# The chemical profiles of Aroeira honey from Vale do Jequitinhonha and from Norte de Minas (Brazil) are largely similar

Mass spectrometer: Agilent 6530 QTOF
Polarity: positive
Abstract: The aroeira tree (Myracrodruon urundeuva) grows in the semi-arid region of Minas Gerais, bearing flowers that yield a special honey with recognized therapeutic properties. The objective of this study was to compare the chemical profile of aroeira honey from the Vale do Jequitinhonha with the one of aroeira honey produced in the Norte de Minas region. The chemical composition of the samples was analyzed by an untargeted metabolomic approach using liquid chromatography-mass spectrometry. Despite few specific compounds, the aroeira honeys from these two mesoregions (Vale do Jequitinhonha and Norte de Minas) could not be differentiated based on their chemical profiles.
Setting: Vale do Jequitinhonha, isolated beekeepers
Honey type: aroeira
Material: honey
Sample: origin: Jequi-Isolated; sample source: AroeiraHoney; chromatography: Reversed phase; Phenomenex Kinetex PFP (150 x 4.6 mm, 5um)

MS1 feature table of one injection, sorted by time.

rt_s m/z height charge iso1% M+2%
528 222.147 1.4e3 - - -
528 179.072 1.3e3 - - -
528 558.963 3.7e3 - - -
528 240.943 3.3e3 - - -
528 376.196 1.0e3 - - -
528 273.120 1.0e3 - - -
529 142.036 2.0e3 - - -
529 255.114 1.0e3 - - -
529 209.115 2.1e3 - - -
529 151.112 1.1e3 - - -
530 169.124 1.3e3 - - -
530 387.145 1.2e3 - - -
530 265.022 1.0e3 - - -
530 329.169 2.0e3 - - -
530 345.042 1.8e3 - - -
530 219.114 1.8e3 - - -
531 425.148 3.4e3 - - -
531 351.170 1.7e3 - - -
531 387.142 1.5e3 - - -
531 119.050 1.4e3 - - -
531 207.031 1.4e3 - - -
531 211.145 1.2e3 - - -
531 279.065 1.0e3 - - -
531 393.298 2.6e3 1 32 -
531 414.271 2.3e3 - - -
531 275.131 1.6e3 - - -
532 118.981 3.0e3 - - -
532 236.986 2.5e3 - - -
532 538.138 1.9e3 - - -
532 567.121 1.9e3 - - -
532 307.149 1.8e3 - - -
532 253.029 1.7e3 - - -
532 369.079 1.6e3 - - -
532 225.034 1.4e3 - - -
532 193.017 1.4e3 - - -
532 407.137 1.1e3 - - -
532 401.080 1.1e3 - - -
532 309.204 9.8e2 - - -
533 170.031 4.0e3 2 24 -
533 300.979 3.8e3 - - -
533 208.990 3.1e3 - - -
533 238.979 2.4e3 - - -
533 329.171 2.3e3 - - -
533 235.145 2.2e3 - - -
533 264.980 2.0e3 - - -
533 223.003 1.6e3 - - -
533 607.112 1.4e3 - - -
533 105.043 1.4e3 - - -
533 303.012 1.3e3 - - -
533 149.059 1.2e3 - - -
533 403.069 1.9e3 - - -
533 159.042 1.8e3 - - -
533 431.072 1.7e3 - - -
533 254.952 1.6e3 - - -
533 455.154 1.6e3 - - -
533 147.985 1.5e3 - - -
533 365.109 1.4e3 - - -
533 321.096 1.3e3 - - -
533 245.079 1.2e3 - - -
533 309.127 1.1e3 - - -
533 189.038 1.1e3 - - -
533 153.136 1.0e3 - - -
534 135.044 2.7e3 - - -
534 373.182 2.5e3 - - -
534 315.155 1.7e3 - - -
534 225.111 1.7e3 - - -
534 156.034 1.5e3 - - -
534 355.128 1.4e3 - - -
534 441.298 1.2e3 - - -
534 500.144 1.7e3 1 35 -
534 245.138 1.2e3 - - -
534 179.071 9.4e2 - - -
535 285.124 2.6e3 - - -
535 217.103 1.4e3 - - -
535 513.156 1.4e3 - - -
535 170.072 1.4e3 - - -
535 228.035 1.3e3 - - -
535 239.121 1.1e3 - - -
535 259.115 1.0e3 - - -
535 267.056 9.4e2 - - -
535 201.123 1.2e3 - - -
536 287.113 1.8e3 - - -
536 105.038 1.4e3 - - -
536 116.071 1.3e3 - - -
536 399.127 1.2e3 - - -
536 267.121 2.5e3 - - -
536 132.104 1.9e3 - - -
536 233.134 1.2e3 - - -
537 293.100 3.4e3 - - -
537 179.037 1.7e3 - - -
537 299.102 1.5e3 - - -
537 122.058 1.1e3 - - -
537 281.104 1.1e3 - - -
537 265.027 9.6e2 - - -
538 327.201 3.4e3 1 20 -
538 365.154 1.2e3 - - -
538 141.958 1.1e3 - - -
538 344.226 1.0e3 - - -
539 151.076 1.0e3 - - -
539 138.965 9.7e2 - - -
539 104.049 1.5e3 - - -
539 233.137 1.1e3 - - -
540 128.050 2.3e3 - - -
540 104.051 1.5e3 - - -
540 351.132 1.2e3 - - -
540 257.124 1.5e3 - - -
540 152.982 1.3e3 - - -
540 207.034 1.1e3 - - -
540 111.082 1.1e3 - - -
540 233.028 1.0e3 - - -
541 153.128 3.3e3 - - -
541 135.117 3.3e3 - - -
541 325.071 2.0e3 - - -
541 303.107 1.9e3 - - -
541 287.109 1.8e3 - - -
541 243.940 9.8e2 - - -
541 195.157 2.5e3 - - -
541 274.109 1.8e3 - - -
541 263.075 1.4e3 - - -
541 451.211 1.2e3 - - -
541 247.094 1.0e3 - - -
541 441.803 9.7e2 - - -
542 239.127 3.2e3 - - -
542 261.114 3.0e3 - - -
542 299.064 2.6e3 - - -
542 221.118 1.7e3 - - -
542 218.118 1.1e3 - - -
542 333.145 2.7e3 - - -
542 127.039 1.3e3 - - -
542 382.148 1.3e3 - - -
542 141.002 1.3e3 - - -
542 123.117 1.2e3 - - -
542 138.964 9.6e2 - - -
543 315.157 1.8e3 - - -
543 154.976 1.2e3 - - -
543 245.076 1.1e3 - - -
543 271.084 1.7e3 - - -
543 133.102 1.1e3 - - -
544 263.139 3.4e3 - - -
544 245.135 2.4e3 - - -
544 299.103 1.8e3 - - -
544 281.138 1.3e3 - - -
544 231.077 1.1e3 - - -
544 203.083 1.1e3 - - -
544 259.113 1.1e3 - - -
544 363.163 2.9e3 1 29 -
544 371.165 1.1e3 - - -
545 132.102 1.4e3 - - -
545 126.968 1.1e3 - - -
545 284.107 1.5e3 - - -
545 158.060 1.3e3 - - -
545 441.799 1.1e3 - - -
545 325.271 1.1e3 - - -
546 275.146 2.5e3 - - -
546 285.126 2.2e3 - - -
546 234.146 1.5e3 - - -
546 170.996 1.1e3 - - -
546 100.936 1.8e3 - - -
546 279.160 1.4e3 - - -
546 372.160 1.3e3 - - -
546 267.062 1.3e3 - - -
547 305.155 2.0e3 - - -
547 166.961 1.1e3 - - -
547 152.980 9.8e2 - - -
547 267.121 2.3e3 - - -
547 393.298 2.1e3 - - -
547 943.991 1.7e3 - - -
547 167.106 1.4e3 - - -
547 227.086 1.2e3 - - -
547 249.112 1.0e3 - - -
547 149.093 9.6e2 - - -
548 120.954 1.5e3 - - -
548 217.107 1.3e3 - - -
548 140.959 1.0e3 - - -
548 399.125 1.0e3 - - -
548 201.124 9.7e2 - - -
548 377.140 1.5e3 - - -
548 310.126 1.3e3 - - -
548 161.098 1.1e3 - - -
548 299.107 9.7e2 - - -
549 258.114 1.9e3 - - -
549 141.001 1.1e3 - - -
549 175.087 1.0e3 - - -
549 313.176 9.9e2 - - -
549 309.123 3.2e3 1 27 -
549 351.095 1.3e3 - - -
549 365.101 1.1e3 - - -
549 151.112 9.8e2 - - -
550 347.123 2.0e3 - - -
550 441.805 1.3e3 - - -
550 121.029 3.1e3 - - -
550 176.985 1.8e3 - - -
550 245.097 1.8e3 - - -
551 150.113 1.7e3 - - -
551 107.050 1.2e3 - - -
551 308.133 1.0e3 - - -
551 271.064 3.2e3 - - -
551 143.002 2.5e3 - - -
551 243.024 2.4e3 - - -
551 259.120 2.4e3 - - -
551 379.150 1.7e3 - - -
551 281.048 1.5e3 - - -
551 237.081 1.5e3 - - -
551 439.229 1.4e3 - - -
551 123.116 1.4e3 - - -
551 449.194 1.2e3 - - -
551 581.264 9.6e2 - - -
552 111.081 3.0e3 - - -
552 239.114 2.9e3 - - -
552 191.075 2.7e3 - - -
552 509.171 2.5e3 1 34 -
552 105.070 2.5e3 - - -
552 383.297 2.4e3 - - -
552 199.116 2.3e3 - - -
552 393.123 2.2e3 - - -
552 223.064 2.2e3 1 27 105
552 249.092 2.1e3 - - -
552 563.110 2.0e3 - - -
552 371.181 1.7e3 1 37 -
552 111.011 1.6e3 - - -
552 497.235 1.6e3 - - -
552 543.108 1.5e3 - - -
552 541.110 1.5e3 - - -
552 193.108 1.4e3 - - -
552 105.035 1.3e3 - - -
552 248.099 1.2e3 - - -
552 427.183 1.1e3 - - -
552 399.261 1.1e3 - - -
552 277.097 1.1e3 - - -
552 125.026 1.0e3 - - -
552 128.144 9.8e2 - - -
552 387.169 4.0e3 - - -
552 279.045 3.9e3 - - -
552 172.101 3.6e3 - - -
552 478.233 3.6e3 1 23 -
552 323.028 3.5e3 - - -
552 208.123 3.4e3 - - -
552 455.210 2.9e3 1 37 -
552 469.183 2.9e3 - - -
552 415.237 2.8e3 - - -
552 541.226 2.6e3 1 47 -
552 261.036 2.5e3 - - -
552 253.053 2.4e3 - - -
552 119.086 2.0e3 - - -
552 431.207 2.0e3 - - -
552 527.228 1.8e3 - - -
552 309.096 1.8e3 - - -
552 314.127 1.6e3 - - -
552 551.253 1.2e3 - - -
552 206.116 1.2e3 - - -
552 383.034 1.2e3 - - -
552 533.263 1.2e3 - - -
552 290.088 1.1e3 - - -
552 323.112 1.0e3 - - -
552 119.016 1.0e3 - - -
553 109.101 3.3e3 - - -
553 315.157 1.7e3 - - -
553 371.174 1.6e3 - - -
553 231.082 1.3e3 - - -
553 303.106 1.1e3 - - -
553 127.074 1.1e3 - - -
553 597.294 1.0e3 - - -
553 341.048 9.8e2 - - -
553 244.943 1.9e3 - - -
553 142.949 1.2e3 - - -
553 256.095 1.0e3 - - -
553 196.160 1.0e3 - - -
553 130.065 9.7e2 - - -
554 315.152 1.6e3 - - -
554 411.199 1.3e3 - - -
554 233.132 1.6e3 - - -
554 318.109 1.3e3 - - -
554 353.114 1.1e3 - - -
555 257.100 2.5e3 - - -
555 167.108 1.5e3 - - -
556 141.035 1.1e3 - - -
557 411.161 2.3e3 1 32 -
557 255.109 1.7e3 - - -
557 285.122 1.5e3 - - -
557 336.106 1.3e3 - - -
557 289.162 2.3e3 - - -
557 411.165 1.9e3 1 38 -
557 223.067 1.1e3 - - -
558 469.132 2.4e3 1 31 -
558 319.173 2.1e3 - - -
558 178.089 1.3e3 - - -
558 446.799 1.1e3 - - -
558 271.086 3.5e3 - - -
558 234.150 1.7e3 - - -
558 441.802 1.6e3 - - -
558 261.053 1.3e3 - - -
558 245.080 1.1e3 - - -
558 124.037 1.1e3 - - -
559 244.941 1.8e3 - - -
559 215.081 1.6e3 - - -
559 347.119 1.5e3 - - -
559 193.141 1.1e3 - - -
559 311.140 1.0e3 - - -
559 390.188 1.2e3 - - -
559 188.071 1.1e3 - - -
559 264.122 9.5e2 - - -
560 139.075 1.5e3 - - -
560 240.943 3.1e3 - - -
560 233.136 1.0e3 - - -
561 349.182 1.3e3 - - -
561 152.979 1.0e3 - - -
561 186.147 9.5e2 - - -
561 286.202 2.7e3 - - -
561 483.148 1.7e3 - - -
561 439.160 1.4e3 - - -
561 138.965 1.3e3 - - -
562 123.081 1.3e3 - - -
562 360.132 1.2e3 - - -
562 215.084 1.2e3 - - -
562 351.136 1.2e3 - - -
562 167.035 1.2e3 - - -
562 216.981 9.6e2 - - -
562 399.126 1.8e3 - - -
562 316.979 1.5e3 - - -
562 141.038 1.3e3 - - -
562 300.999 1.1e3 - - -
562 498.161 9.5e2 - - -
563 194.974 3.1e3 - - -
563 265.002 2.8e3 - - -
563 249.027 1.8e3 - - -
563 315.157 1.8e3 - - -
563 450.234 1.7e3 - - -
563 347.125 1.6e3 - - -
563 123.045 1.5e3 - - -
563 273.186 1.4e3 - - -
563 204.010 1.4e3 - - -
563 365.106 1.4e3 - - -
563 109.067 1.1e3 - - -
563 158.098 1.1e3 - - -
563 317.110 1.0e3 - - -
563 194.975 3.8e3 - - -
563 107.050 2.9e3 - - -
563 191.002 2.6e3 - - -
563 153.028 1.8e3 - - -
563 305.152 1.7e3 - - -
563 399.044 1.6e3 - - -
563 147.984 1.5e3 - - -
563 359.129 1.4e3 - - -
563 425.158 1.2e3 - - -
563 421.020 1.2e3 - - -
563 275.998 1.1e3 - - -
563 105.041 1.1e3 - - -
563 303.101 1.1e3 - - -
563 335.095 9.9e2 - - -
564 393.297 2.7e3 - - -
564 251.014 1.9e3 - - -
564 172.061 1.2e3 - - -
564 273.180 1.1e3 - - -
564 175.004 9.6e2 - - -
564 373.183 3.6e3 1 25 -
564 388.255 1.9e3 - - -
564 244.046 1.8e3 - - -
564 276.955 1.0e3 - - -
565 371.227 2.2e3 - - -
565 111.044 1.6e3 - - -
565 265.022 1.5e3 - - -
565 179.070 1.5e3 - - -
565 463.173 1.0e3 - - -
565 261.130 2.3e3 - - -
565 315.153 1.3e3 - - -
565 174.053 1.3e3 - - -
565 313.178 1.2e3 - - -
566 273.124 3.1e3 - - -
566 140.955 1.0e3 - - -
566 141.000 9.9e2 - - -
566 335.160 1.3e3 - - -
566 174.057 1.3e3 - - -
566 122.968 1.2e3 - - -
566 289.123 1.1e3 - - -
566 233.139 1.0e3 - - -
567 176.071 1.8e3 - - -
567 270.088 1.6e3 - - -
567 242.119 1.5e3 - - -
567 201.122 1.2e3 - - -
567 339.083 1.7e3 - - -
567 305.156 1.6e3 - - -
567 279.159 1.5e3 - - -
567 485.161 1.4e3 - - -
567 144.045 1.0e3 - - -
567 103.055 1.0e3 - - -
567 385.083 9.9e2 - - -
568 287.140 2.6e3 - - -
568 234.149 1.6e3 - - -
568 158.060 1.5e3 - - -
569 391.285 2.2e3 - - -
569 267.119 1.8e3 - - -
569 317.115 1.0e3 - - -
569 122.126 1.0e3 - - -
569 166.086 2.6e3 - - -
569 407.189 2.0e3 1 24 -
569 148.040 1.4e3 - - -
569 185.110 1.3e3 - - -
569 209.115 1.2e3 - - -
569 335.098 9.4e2 - - -
570 123.099 2.4e3 - - -
